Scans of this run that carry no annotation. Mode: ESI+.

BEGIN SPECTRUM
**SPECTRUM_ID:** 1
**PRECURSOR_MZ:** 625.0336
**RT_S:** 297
Ion m/z | rel_int
623.031 | 289
622.028 | 999
558.016 | 51
541.008 | 35
540.006 | 139
477.989 | 59
475.992 | 35
END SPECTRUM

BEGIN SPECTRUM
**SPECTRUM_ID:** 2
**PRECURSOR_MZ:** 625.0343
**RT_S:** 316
Ion m/z | rel_int
623.034 | 286
622.029 | 999
558.021 | 39
541.005 | 33
540.008 | 173
477.988 | 65
475.992 | 30
455.984 | 39
393.969 | 33
END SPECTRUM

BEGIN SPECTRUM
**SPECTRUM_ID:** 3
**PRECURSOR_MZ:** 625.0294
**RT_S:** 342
Ion m/z | rel_int
623.032 | 257
622.031 | 999
558.019 | 42
541.003 | 30
540.004 | 137
477.991 | 56
475.995 | 33
393.965 | 36
END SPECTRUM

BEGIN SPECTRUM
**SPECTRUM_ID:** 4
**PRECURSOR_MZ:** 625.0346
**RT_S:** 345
Ion m/z | rel_int
623.032 | 243
622.027 | 999
621.934 | 33
558.016 | 49
540.004 | 127
477.988 | 49
END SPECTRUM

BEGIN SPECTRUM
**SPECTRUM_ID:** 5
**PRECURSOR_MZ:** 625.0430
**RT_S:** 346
Ion m/z | rel_int
623.035 | 254
622.032 | 999
558.015 | 69
540.011 | 157
477.994 | 68
475.994 | 33
455.983 | 35
393.969 | 48
331.958 | 30
END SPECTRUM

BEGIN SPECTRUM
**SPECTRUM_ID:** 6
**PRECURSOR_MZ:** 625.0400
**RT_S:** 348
Ion m/z | rel_int
623.032 | 254
622.030 | 999
558.020 | 41
541.006 | 31
540.005 | 168
477.984 | 49
475.994 | 47
455.985 | 39
415.967 | 35
413.982 | 31
393.968 | 43
END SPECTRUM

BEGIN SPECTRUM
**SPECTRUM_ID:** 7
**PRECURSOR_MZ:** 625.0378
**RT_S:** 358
Ion m/z | rel_int
623.034 | 297
622.031 | 999
558.019 | 50
541.018 | 33
540.006 | 138
477.991 | 52
475.994 | 37
393.972 | 39
END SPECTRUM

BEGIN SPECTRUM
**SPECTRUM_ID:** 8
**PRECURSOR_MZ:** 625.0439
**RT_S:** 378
Ion m/z | rel_int
623.032 | 312
622.030 | 999
558.016 | 56
541.011 | 33
540.003 | 154
477.991 | 72
475.995 | 33
393.975 | 32
END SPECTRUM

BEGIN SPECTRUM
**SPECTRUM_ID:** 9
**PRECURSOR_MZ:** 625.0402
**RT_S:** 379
Ion m/z | rel_int
623.026 | 266
622.026 | 999
558.020 | 54
540.001 | 162
477.983 | 64
475.986 | 36
393.964 | 43
END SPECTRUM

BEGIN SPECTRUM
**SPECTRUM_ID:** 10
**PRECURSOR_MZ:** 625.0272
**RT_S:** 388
Ion m/z | rel_int
623.036 | 250
622.029 | 999
558.019 | 53
540.994 | 33
540.012 | 170
477.992 | 92
476.002 | 40
455.991 | 44
413.969 | 40
393.972 | 66
351.963 | 30
END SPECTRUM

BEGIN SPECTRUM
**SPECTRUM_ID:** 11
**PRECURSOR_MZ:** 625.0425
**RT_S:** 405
Ion m/z | rel_int
623.033 | 289
622.030 | 999
558.012 | 34
541.016 | 42
540.009 | 158
477.987 | 81
455.983 | 35
415.967 | 46
413.974 | 35
393.969 | 42
END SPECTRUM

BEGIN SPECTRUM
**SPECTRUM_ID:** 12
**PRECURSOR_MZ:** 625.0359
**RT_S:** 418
Ion m/z | rel_int
623.034 | 244
622.031 | 999
558.020 | 46
541.008 | 30
540.005 | 150
477.988 | 72
455.996 | 43
415.968 | 36
393.970 | 43
END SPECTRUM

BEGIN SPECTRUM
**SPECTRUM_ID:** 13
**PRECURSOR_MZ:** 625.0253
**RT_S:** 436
Ion m/z | rel_int
623.026 | 343
622.026 | 999
557.997 | 51
541.003 | 58
540.004 | 187
539.922 | 32
477.989 | 78
475.981 | 52
455.993 | 46
413.983 | 52
393.970 | 59
331.949 | 47
END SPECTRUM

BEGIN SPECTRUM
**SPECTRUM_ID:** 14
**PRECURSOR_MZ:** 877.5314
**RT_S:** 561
Ion m/z | rel_int
860.512 | 111
627.539 | 101
600.496 | 102
599.508 | 109
577.518 | 297
562.261 | 103
322.010 | 105
306.982 | 145
305.980 | 405
285.001 | 112
283.998 | 999
269.003 | 89
268.003 | 502
184.071 | 269
END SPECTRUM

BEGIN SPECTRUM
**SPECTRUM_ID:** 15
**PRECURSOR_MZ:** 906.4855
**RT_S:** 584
Ion m/z | rel_int
904.480 | 144
628.545 | 86
627.538 | 140
603.529 | 73
577.521 | 57
306.978 | 261
305.979 | 999
284.998 | 119
283.996 | 239
283.019 | 90
269.005 | 99
268.000 | 101
265.263 | 75
104.106 | 71
END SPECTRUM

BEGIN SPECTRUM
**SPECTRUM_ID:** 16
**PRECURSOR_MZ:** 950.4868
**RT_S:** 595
Ion m/z | rel_int
906.494 | 44
904.497 | 45
804.560 | 105
786.614 | 44
783.585 | 102
782.575 | 172
609.260 | 51
596.261 | 55
517.186 | 57
449.354 | 51
323.019 | 54
322.026 | 51
315.012 | 43
184.075 | 999
END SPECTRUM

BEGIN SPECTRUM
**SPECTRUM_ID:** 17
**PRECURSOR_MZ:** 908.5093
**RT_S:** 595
Ion m/z | rel_int
905.486 | 153
904.460 | 76
652.532 | 65
628.528 | 138
623.537 | 65
307.979 | 119
306.980 | 155
305.979 | 999
283.997 | 233
283.019 | 171
268.004 | 98
184.071 | 98
146.981 | 65
105.074 | 65
END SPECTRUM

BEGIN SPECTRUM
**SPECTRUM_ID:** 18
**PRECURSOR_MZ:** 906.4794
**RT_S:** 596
Ion m/z | rel_int
904.475 | 268
628.541 | 76
604.279 | 81
602.254 | 71
586.250 | 77
322.017 | 76
306.977 | 122
305.979 | 999
303.983 | 86
284.994 | 95
283.998 | 349
283.020 | 91
268.003 | 163
184.072 | 80
END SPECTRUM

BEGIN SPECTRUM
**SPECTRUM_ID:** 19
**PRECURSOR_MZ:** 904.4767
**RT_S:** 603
Ion m/z | rel_int
904.482 | 211
603.526 | 81
602.253 | 65
563.257 | 78
322.006 | 98
306.990 | 143
305.979 | 999
289.986 | 82
284.997 | 129
283.998 | 515
269.005 | 100
268.001 | 222
184.075 | 91
104.108 | 143
END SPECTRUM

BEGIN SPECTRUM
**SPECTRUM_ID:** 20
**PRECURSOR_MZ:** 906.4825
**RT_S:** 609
Ion m/z | rel_int
906.471 | 120
904.478 | 250
875.489 | 81
627.524 | 70
600.514 | 104
518.309 | 72
322.010 | 166
306.982 | 310
305.980 | 999
283.999 | 292
283.018 | 78
269.003 | 77
268.001 | 339
184.070 | 159
END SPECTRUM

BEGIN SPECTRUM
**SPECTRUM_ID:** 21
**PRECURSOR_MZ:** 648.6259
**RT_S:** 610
Ion m/z | rel_int
284.275 | 46
282.273 | 194
265.266 | 189
264.266 | 999
264.210 | 44
262.249 | 83
252.271 | 237
237.125 | 40
126.023 | 39
97.101 | 40
END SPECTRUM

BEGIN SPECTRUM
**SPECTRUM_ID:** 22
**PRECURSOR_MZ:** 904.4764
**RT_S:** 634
Ion m/z | rel_int
603.536 | 88
603.263 | 71
564.231 | 70
306.986 | 72
306.323 | 76
305.979 | 999
289.985 | 76
284.994 | 76
284.004 | 252
281.988 | 99
269.014 | 67
267.999 | 100
184.071 | 147
104.109 | 101
END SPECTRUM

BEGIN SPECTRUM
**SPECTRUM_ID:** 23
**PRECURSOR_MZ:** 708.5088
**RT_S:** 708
Ion m/z | rel_int
665.462 | 30
664.454 | 154
663.452 | 327
609.397 | 64
608.397 | 307
607.392 | 691
553.333 | 70
552.330 | 320
551.327 | 999
496.269 | 213
495.265 | 753
440.215 | 30
439.202 | 141
END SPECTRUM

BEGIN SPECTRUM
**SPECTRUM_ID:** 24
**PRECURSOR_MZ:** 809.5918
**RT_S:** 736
Ion m/z | rel_int
809.581 | 65
807.586 | 57
747.486 | 84
638.987 | 58
622.491 | 139
621.495 | 97
621.460 | 57
503.086 | 57
459.711 | 70
210.046 | 57
184.073 | 999
146.982 | 251
101.070 | 79
86.098 | 62
END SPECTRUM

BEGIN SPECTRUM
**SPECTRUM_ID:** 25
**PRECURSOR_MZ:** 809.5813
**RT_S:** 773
Ion m/z | rel_int
805.558 | 103
284.910 | 59
184.071 | 999
184.024 | 69
146.979 | 175
125.001 | 129
104.099 | 46
END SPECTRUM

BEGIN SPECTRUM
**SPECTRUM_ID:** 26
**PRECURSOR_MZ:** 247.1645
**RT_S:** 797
Ion m/z | rel_int
165.112 | 58
148.084 | 254
125.089 | 61
124.085 | 999
107.059 | 84
83.061 | 111
END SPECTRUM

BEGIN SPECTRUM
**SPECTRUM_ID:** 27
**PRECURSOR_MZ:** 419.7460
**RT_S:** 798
Ion m/z | rel_int
229.016 | 140
225.031 | 134
211.035 | 152
209.081 | 123
203.022 | 141
201.001 | 123
191.000 | 163
185.011 | 197
184.077 | 999
183.033 | 127
181.031 | 138
163.013 | 226
125.001 | 166
95.082 | 146
END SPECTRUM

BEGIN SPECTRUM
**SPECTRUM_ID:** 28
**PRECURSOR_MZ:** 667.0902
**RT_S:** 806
Ion m/z | rel_int
624.028 | 39
623.025 | 111
622.939 | 39
622.032 | 999
594.591 | 31
540.018 | 116
485.342 | 38
478.272 | 33
END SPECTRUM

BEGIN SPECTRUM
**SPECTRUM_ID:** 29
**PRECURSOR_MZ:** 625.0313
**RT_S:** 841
Ion m/z | rel_int
623.035 | 263
622.031 | 999
558.023 | 58
541.014 | 38
540.009 | 164
477.995 | 107
475.997 | 44
455.996 | 61
393.977 | 50
331.960 | 32
END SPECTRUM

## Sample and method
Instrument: maXis
Sample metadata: run type: blank; method: C18 reverse phase, ESI positive, maXis Impact HD
Dataset: Antibiotic Mice All Tissue
Tags: Antibiotics, Bile Acids, Mice tissue
Accession: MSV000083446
